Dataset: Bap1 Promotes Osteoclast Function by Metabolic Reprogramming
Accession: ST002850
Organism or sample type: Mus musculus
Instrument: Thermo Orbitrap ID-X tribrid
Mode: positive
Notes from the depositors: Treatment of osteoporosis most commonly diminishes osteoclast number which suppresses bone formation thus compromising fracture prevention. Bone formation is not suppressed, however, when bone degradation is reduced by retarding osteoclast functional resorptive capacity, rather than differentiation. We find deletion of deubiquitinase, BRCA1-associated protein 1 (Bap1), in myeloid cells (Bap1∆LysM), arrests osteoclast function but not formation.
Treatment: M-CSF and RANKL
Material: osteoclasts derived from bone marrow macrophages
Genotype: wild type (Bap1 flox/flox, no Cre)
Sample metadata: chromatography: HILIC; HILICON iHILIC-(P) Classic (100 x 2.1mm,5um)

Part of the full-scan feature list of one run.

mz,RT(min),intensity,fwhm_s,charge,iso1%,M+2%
190.119,7.24,3.1e4,9,-,-,-
386.199,7.24,2.3e4,9,-,-,-
268.104,7.24,1.7e4,49,-,-,-
230.140,7.24,1.4e4,92,-,-,-
808.952,7.24,1.0e4,13,-,-,-
171.113,7.27,1.3e5,123,-,-,-
427.746,7.27,1.8e4,8,-,-,-
368.690,7.27,1.6e4,8,-,-,-
322.696,7.27,1.6e4,9,-,-,-
174.077,7.27,1.6e4,43,-,-,-
247.140,7.27,1.2e4,8,-,-,-
418.199,7.27,1.2e4,8,-,-,-
465.240,7.27,1.2e4,8,-,-,-
70.065,7.27,9.6e3,15,-,-,-
98.071,7.30,2.0e5,17,1,4,-
314.692,7.30,1.7e5,11,2,29,-
146.980,7.30,1.5e5,64,-,-,-
197.176,7.30,8.6e4,19,1,8,-
214.091,7.30,3.6e4,90,-,-,-
351.711,7.30,3.5e4,11,-,-,-
304.162,7.30,3.4e4,17,-,-,-
439.894,7.30,1.9e4,8,-,-,-
362.204,7.30,1.8e4,28,-,-,-
483.244,7.30,1.8e4,9,-,-,-
243.026,7.30,1.5e4,6,-,-,-
417.220,7.30,9.8e3,11,-,-,-
146.081,7.30,9.6e3,44,-,-,-
151.061,7.30,8.8e3,13,-,-,-
181.122,7.30,8.2e3,23,-,-,-
103.955,7.30,6.9e3,28,-,-,-
216.171,7.33,9.6e4,19,1,10,-
423.233,7.33,8.3e4,9,2,43,-
727.691,7.33,4.9e4,11,3,120,-
376.194,7.33,3.2e4,13,-,-,-
761.043,7.33,2.8e4,8,-,-,-
455.090,7.33,2.4e4,8,-,-,-
532.187,7.33,2.3e4,8,-,-,-
371.726,7.33,1.9e4,13,-,-,-
298.097,7.33,1.8e4,41,-,-,-
631.149,7.33,1.6e4,8,-,-,-
615.295,7.33,1.4e4,9,-,-,-
106.052,7.33,1.3e4,8,-,-,-
365.167,7.33,1.3e4,9,-,-,-
148.087,7.33,9.6e3,64,-,-,-
658.021,7.33,9.2e3,8,-,-,-
142.086,7.37,7.9e4,13,-,-,-
545.276,7.37,3.1e4,11,2,55,-
517.856,7.37,2.1e4,9,-,-,-
307.122,7.37,2.0e4,19,-,-,-
250.093,7.37,1.4e4,9,-,-,-
589.044,7.40,5.8e4,11,-,-,-
567.062,7.40,4.2e4,11,-,-,-
422.036,7.40,3.8e4,11,-,-,-
363.853,7.40,2.6e4,11,3,69,-
410.232,7.40,2.4e4,9,-,-,-
611.026,7.40,1.3e4,9,-,-,-
378.193,7.40,1.2e4,9,-,-,-
889.435,7.40,1.0e4,8,-,-,-
369.225,7.40,8.3e3,13,-,-,-
358.221,7.43,5.2e4,9,2,42,-
430.223,7.43,3.4e4,9,-,-,-
542.780,7.43,3.0e4,8,-,-,-
319.172,7.43,2.8e4,15,-,-,-
472.731,7.43,2.6e4,9,2,59,-
414.236,7.43,1.8e4,13,-,-,-
895.696,7.43,1.6e4,9,-,-,-
812.374,7.43,1.2e4,9,3,139,-
531.303,7.43,1.2e4,9,-,-,-
121.101,7.43,9.1e3,53,-,-,-
180.138,7.43,7.3e3,47,-,-,-
98.071,7.46,1.7e5,8,-,-,-
152.057,7.46,1.6e5,9,-,-,-
723.036,7.46,6.3e4,9,3,95,-
356.211,7.46,6.1e4,8,2,24,-
147.113,7.46,2.5e4,13,-,-,-
611.345,7.46,2.1e4,11,-,-,-
574.632,7.46,1.7e4,13,-,-,-
330.693,7.46,1.7e4,13,-,-,-
287.146,7.46,1.6e4,8,-,-,-
308.692,7.46,1.4e4,27,-,-,-
187.108,7.46,8.4e3,21,-,-,-
73.076,7.46,7.8e3,15,-,-,-
244.191,7.46,7.7e3,53,-,-,-
386.047,7.49,1.1e5,11,-,-,-
287.177,7.49,5.8e4,11,2,32,-
727.123,7.49,5.0e4,8,-,-,-
291.130,7.49,4.0e4,9,-,-,-
301.685,7.49,2.5e4,11,-,-,-
552.289,7.49,2.4e4,11,-,-,-
365.062,7.49,2.3e4,8,-,-,-
374.714,7.49,1.9e4,11,-,-,-
408.029,7.49,1.7e4,8,-,-,-
392.184,7.49,1.6e4,8,-,-,-
298.137,7.49,1.5e4,11,-,-,-
442.043,7.49,1.5e4,9,-,-,-
315.688,7.49,1.4e4,11,-,-,-
239.149,7.49,1.3e4,97,-,-,-
291.166,7.49,1.0e4,21,-,-,-
293.681,7.49,9.6e3,9,-,-,-
169.097,7.49,9.5e3,17,-,-,-
179.107,7.49,5.9e3,25,-,-,-
232.140,7.52,4.0e4,19,-,-,-
389.698,7.52,3.8e4,10,2,39,-
212.093,7.52,2.7e4,10,-,-,-
474.275,7.52,2.1e4,9,-,-,-
122.081,7.52,1.8e4,174,-,-,-
372.722,7.52,1.3e4,25,-,-,-
137.096,7.52,1.2e4,25,-,-,-
337.203,7.52,1.1e4,27,-,-,-
408.253,7.52,1.0e4,10,-,-,-
136.087,7.52,8.7e3,93,-,-,-
417.240,7.55,1.4e5,11,2,32,-
114.066,7.55,1.0e5,142,-,-,-
345.201,7.55,3.0e4,13,2,45,-
228.196,7.55,2.5e4,115,-,-,-
414.702,7.55,2.0e4,8,-,-,-
289.162,7.55,1.9e4,8,-,-,-
276.196,7.55,1.8e4,90,-,-,-
103.131,7.55,1.8e4,40,-,-,-
391.766,7.55,1.6e4,23,-,-,-
457.593,7.55,1.5e4,10,-,-,-
123.067,7.55,1.5e4,60,-,-,-
480.280,7.55,1.5e4,10,-,-,-
465.741,7.55,1.4e4,11,-,-,-
365.207,7.55,1.3e4,25,-,-,-
277.151,7.55,1.3e4,8,-,-,-
442.601,7.55,1.2e4,15,-,-,-
136.076,7.55,9.0e3,47,-,-,-
594.304,7.55,8.9e3,10,-,-,-
436.215,7.55,8.6e3,9,-,-,-
100.039,7.55,7.9e3,15,-,-,-
145.097,7.55,7.5e3,15,-,-,-
447.744,7.55,7.1e3,10,-,-,-
359.204,7.55,7.0e3,15,-,-,-
497.259,7.59,6.3e4,11,2,52,-
234.077,7.59,5.6e4,47,-,-,-
429.737,7.59,1.4e4,10,-,-,-
146.165,7.59,9.5e3,21,-,-,-
185.092,7.59,8.4e3,11,-,-,-
139.087,7.59,8.2e3,44,-,-,-
419.245,7.62,6.4e4,11,2,42,-
337.191,7.62,3.0e4,11,-,-,-
261.156,7.62,2.5e4,10,-,-,-
406.204,7.62,1.9e4,19,-,-,-
141.113,7.62,1.6e4,10,-,-,-
442.147,7.62,1.5e4,8,-,-,-
154.123,7.62,9.1e3,40,-,-,-
443.753,7.62,8.9e3,10,-,-,-
372.716,7.62,8.5e3,17,-,-,-
153.091,7.62,7.9e3,27,-,-,-
674.815,7.65,1.8e5,10,2,69,-
449.077,7.65,8.5e4,10,-,-,-
538.827,7.65,3.0e4,15,2,62,-
547.258,7.65,2.5e4,10,-,-,-
261.037,7.65,2.2e4,11,-,-,-
685.806,7.65,2.2e4,8,-,-,-
298.053,7.65,1.8e4,6,-,-,-
401.724,7.65,1.7e4,8,-,-,-
316.690,7.65,1.5e4,11,-,-,-
399.764,7.65,1.3e4,9,-,-,-
243.074,7.65,1.2e4,11,-,-,-
456.761,7.65,1.1e4,13,-,-,-
686.308,7.65,8.1e3,8,-,-,-
336.202,7.65,6.6e3,10,-,-,-
486.298,7.68,9.7e4,13,2,58,-
170.118,7.68,3.3e4,140,-,-,-
579.630,7.68,3.1e4,11,3,54,-
447.242,7.68,1.9e4,23,-,-,-
599.857,7.68,1.5e4,9,2,53,-
308.674,7.68,1.2e4,10,-,-,-
588.074,7.68,1.0e4,13,-,-,-
680.480,7.68,9.6e3,62,-,-,-
163.098,7.68,7.8e3,28,-,-,-
405.199,7.68,7.1e3,25,-,-,-
74.096,7.71,1.1e5,21,-,-,-
351.213,7.71,8.2e4,11,2,31,-
484.749,7.71,6.3e4,9,2,45,-
277.103,7.71,6.2e4,9,-,-,-
273.174,7.71,2.4e4,19,-,-,-
738.862,7.71,2.0e4,8,1,52,-
701.419,7.71,1.5e4,9,-,-,-
303.198,7.71,1.4e4,13,-,-,-
434.974,7.71,1.4e4,11,-,-,-
435.225,7.71,1.4e4,8,-,-,-
442.266,7.71,1.3e4,21,-,-,-
85.076,7.71,8.8e3,57,-,-,-
99.092,7.71,7.6e3,47,-,-,-
391.182,7.71,6.9e3,8,-,-,-
654.186,7.74,4.2e4,9,-,-,-
684.256,7.74,1.8e4,11,-,-,-
327.597,7.74,1.6e4,13,-,-,-
620.814,7.74,1.5e4,9,-,-,-
469.829,7.74,1.1e4,9,-,-,-
144.066,7.74,8.5e3,47,-,-,-
808.374,7.78,9.2e4,9,3,131,-
124.087,7.78,7.8e4,64,-,-,-
263.087,7.78,4.4e4,11,-,-,-
545.953,7.78,3.4e4,10,3,68,-
473.265,7.78,2.0e4,17,-,-,-
318.300,7.78,1.8e4,8,-,-,-
323.698,7.78,1.8e4,8,-,-,-
302.054,7.78,1.6e4,11,-,-,-
111.067,7.78,1.5e4,72,-,-,-
192.050,7.78,1.4e4,8,-,-,-
683.388,7.78,1.3e4,11,-,-,-
469.628,7.78,1.3e4,9,-,-,-
510.194,7.78,1.0e4,13,-,-,-
194.118,7.78,8.6e3,62,-,-,-
214.099,7.78,7.4e3,21,-,-,-
135.067,7.78,7.1e3,23,-,-,-
98.071,7.81,2.0e5,43,-,-,-
445.738,7.81,1.0e5,11,2,36,-
512.278,7.81,3.7e4,15,2,45,-
111.092,7.81,2.9e4,38,-,-,-
415.715,7.81,2.4e4,11,2,51,-
494.296,7.81,1.8e4,13,-,-,-
493.767,7.81,1.7e4,9,-,-,-
106.053,7.81,1.4e4,132,-,-,-
391.717,7.81,1.4e4,9,-,-,-
128.118,7.81,1.4e4,13,-,-,-
205.118,7.81,1.3e4,8,-,-,-
441.581,7.81,1.0e4,11,-,-,-
177.096,7.81,9.7e3,25,-,-,-
154.061,7.81,9.1e3,21,-,-,-
73.076,7.81,8.8e3,11,-,-,-
527.252,7.81,8.5e3,8,-,-,-
444.380,7.81,8.0e3,34,-,-,-
257.150,7.81,7.9e3,23,-,-,-
113.107,7.81,7.7e3,44,-,-,-
485.793,7.81,6.7e3,9,-,-,-
505.257,7.84,1.1e5,11,2,42,-
272.202,7.84,4.2e4,15,2,22,-
851.072,7.84,3.7e4,9,3,138,-
200.176,7.84,3.2e4,21,-,-,-
137.046,7.84,2.1e4,9,-,-,-
162.112,7.84,1.9e4,13,-,-,-
259.113,7.84,1.6e4,9,-,-,-
510.801,7.84,1.3e4,11,2,96,-
309.138,7.84,1.3e4,28,-,-,-
455.285,7.84,1.1e4,13,-,-,-
123.964,7.84,1.1e4,32,-,-,-
612.815,7.84,1.1e4,37,-,-,-
331.438,7.84,1.0e4,9,-,-,-
188.074,7.84,9.7e3,13,-,-,-
100.039,7.84,8.5e3,13,-,-,-
133.075,7.84,6.4e3,19,-,-,-
522.274,7.87,1.3e5,11,3,78,-
782.908,7.87,4.8e4,11,2,67,-
493.306,7.87,2.7e4,21,2,46,-
919.703,7.87,2.7e4,8,2,92,-
249.072,7.87,2.2e4,8,-,-,-
919.452,7.87,2.1e4,8,2,111,-
444.220,7.87,1.8e4,8,-,-,-
239.139,7.87,1.5e4,86,-,-,-
358.700,7.87,1.5e4,9,-,-,-
262.888,7.87,1.4e4,11,-,-,-
541.616,7.87,1.3e4,8,-,-,-
739.916,7.87,7.4e3,13,-,-,-
137.071,7.87,7.3e3,19,-,-,-
340.081,7.90,5.3e4,11,-,-,-
508.003,7.90,3.9e4,11,-,-,-
327.724,7.90,2.2e4,17,-,-,-
683.137,7.90,1.5e4,13,2,70,-
475.244,7.90,1.1e4,11,-,-,-
691.181,7.90,1.1e4,9,-,-,-
529.973,7.90,9.7e3,8,-,-,-
98.060,7.90,9.3e3,34,-,-,-
141.091,7.90,7.7e3,13,-,-,-
587.953,7.90,7.5e3,8,-,-,-
100.051,7.90,6.9e3,19,-,-,-
305.146,7.90,6.4e3,8,-,-,-
146.980,7.93,1.3e5,45,-,-,-
947.963,7.93,9.2e4,8,2,116,-
286.674,7.93,3.6e4,11,-,-,-
284.122,7.93,2.3e4,26,-,-,-
397.516,7.93,2.2e4,11,-,-,-
460.744,7.93,2.2e4,11,2,37,-
142.939,7.93,1.9e4,15,-,-,-
758.972,7.93,1.5e4,9,-,-,-
301.685,7.93,1.3e4,11,-,-,-
518.244,7.93,1.2e4,11,-,-,-
572.340,7.93,1.1e4,8,-,-,-
344.703,7.93,1.1e4,15,-,-,-
449.740,7.93,8.7e3,9,-,-,-
164.921,7.93,8.4e3,11,-,-,-
150.055,7.93,7.1e3,17,-,-,-
131.082,7.93,5.8e3,23,-,-,-
948.214,7.97,1.1e5,9,2,85,-
944.143,7.97,5.0e4,8,-,-,-
484.277,7.97,4.6e4,11,-,-,-
944.477,7.97,2.2e4,9,-,-,-
126.066,7.97,1.4e4,310,-,-,-
149.082,7.97,1.2e4,163,-,-,-
115.123,7.97,1.2e4,39,-,-,-
101.107,7.97,1.1e4,85,-,-,-
758.572,7.97,1.0e4,13,-,-,-
645.132,7.97,1.0e4,8,-,-,-
115.075,7.97,8.9e3,24,-,-,-
428.274,7.97,8.1e3,15,-,-,-
70.065,7.97,7.7e3,17,-,-,-
96.056,7.97,7.7e3,19,-,-,-
101.060,7.97,6.9e3,23,-,-,-
139.075,7.97,6.9e3,30,-,-,-
590.090,8.00,4.8e4,11,-,-,-
444.032,8.00,3.1e4,9,-,-,-
315.185,8.00,1.2e4,11,-,-,-
360.729,8.00,9.5e3,13,-,-,-
243.140,8.00,9.2e3,8,-,-,-
290.146,8.03,7.5e4,9,-,-,-
513.080,8.03,6.6e4,9,-,-,-
479.290,8.03,4.5e4,19,2,51,-
277.103,8.03,4.2e4,8,-,-,-
262.140,8.03,4.2e4,11,-,-,-
259.092,8.03,3.0e4,8,-,-,-
569.133,8.03,3.0e4,11,-,-,-
408.271,8.03,2.0e4,15,2,48,-
747.389,8.03,1.8e4,9,-,-,-
438.744,8.03,1.7e4,32,-,-,-
775.900,8.03,1.6e4,8,-,-,-
137.096,8.03,1.2e4,26,-,-,-
444.257,8.03,1.1e4,17,-,-,-
455.240,8.03,1.1e4,19,2,67,-
693.197,8.03,9.5e3,8,-,-,-
426.264,8.06,9.1e4,13,2,46,-
498.595,8.06,5.0e4,9,3,62,-
517.602,8.06,4.6e4,9,3,121,-
84.081,8.06,3.8e4,17,-,-,-
376.065,8.06,3.5e4,9,-,-,-
605.310,8.06,2.8e4,11,-,-,-
202.109,8.06,1.4e4,17,-,-,-
493.924,8.06,1.4e4,7,-,-,-
470.278,8.06,1.4e4,15,-,-,-
841.425,8.06,1.3e4,26,-,-,-
469.246,8.06,1.2e4,15,-,-,-
133.097,8.06,1.2e4,62,-,-,-
111.080,8.06,1.1e4,51,-,-,-
273.161,8.06,1.1e4,11,-,-,-
188.128,8.06,9.7e3,40,-,-,-
621.310,8.09,8.7e4,11,2,68,-
263.087,8.09,5.8e4,9,-,-,-
478.773,8.09,4.7e4,13,2,37,-
300.677,8.09,3.9e4,13,2,27,-
324.701,8.09,3.1e4,17,2,49,-
245.077,8.09,2.4e4,9,-,-,-
168.150,8.09,1.4e4,20,-,-,-
146.165,8.09,1.1e4,9,-,-,-
129.066,8.09,9.9e3,57,-,-,-
158.165,8.09,9.6e3,11,-,-,-
152.107,8.09,9.2e3,62,-,-,-
185.092,8.09,8.1e3,24,-,-,-
635.141,8.12,1.7e5,9,1,19,-
68.128,8.12,1.3e5,9,-,-,-
68.129,8.12,1.1e5,9,-,-,-
249.072,8.12,8.3e4,9,-,-,-
367.209,8.12,6.6e4,11,2,47,-
307.585,8.12,3.5e4,7,-,-,-
484.117,8.12,2.8e4,7,-,-,-
398.218,8.12,1.9e4,9,-,-,-
250.687,8.12,1.5e4,13,-,-,-
448.782,8.12,1.4e4,13,-,-,-
232.165,8.12,1.2e4,7,-,-,-
110.096,8.12,1.2e4,13,-,-,-
132.066,8.12,9.7e3,77,-,-,-
108.081,8.12,9.1e3,18,-,-,-
108.056,8.12,8.0e3,55,-,-,-
241.155,8.12,7.2e3,34,-,-,-
307.083,8.15,2.0e5,9,-,-,-
410.233,8.15,1.2e5,13,2,31,-
472.282,8.15,9.6e4,13,2,58,-
381.722,8.15,4.4e4,19,2,32,-
486.285,8.15,3.6e4,13,2,57,-
500.607,8.15,2.6e4,9,-,-,-
338.065,8.15,2.3e4,7,-,-,-
400.244,8.15,2.2e4,101,-,-,-
851.380,8.15,2.0e4,9,-,-,-
750.908,8.15,1.7e4,7,-,-,-
669.080,8.15,1.3e4,7,-,-,-
192.088,8.15,1.0e4,36,-,-,-
176.971,8.18,2.1e5,7,-,-,-
351.225,8.18,8.5e4,15,2,28,-
322.192,8.18,7.6e4,9,2,22,-
789.123,8.18,6.1e4,9,-,-,-
447.251,8.18,3.4e4,11,2,53,-
413.534,8.18,2.2e4,11,-,-,-
336.219,8.18,1.8e4,20,-,-,-
583.849,8.18,1.8e4,9,-,-,-
155.118,8.18,1.5e4,17,-,-,-
169.133,8.18,1.4e4,24,-,-,-
292.692,8.18,1.1e4,7,-,-,-
141.066,8.18,1.1e4,64,-,-,-
194.104,8.18,9.0e3,43,-,-,-
308.211,8.18,7.9e3,26,-,-,-
356.076,8.21,7.5e4,7,-,-,-
343.191,8.21,4.8e4,11,-,-,-
272.190,8.21,1.8e4,17,-,-,-
605.808,8.21,1.3e4,13,-,-,-
129.077,8.21,1.2e4,96,-,-,-
126.077,8.21,7.9e3,24,-,-,-
105.104,8.24,6.8e4,15,-,-,-
621.319,8.24,3.5e4,9,-,-,-
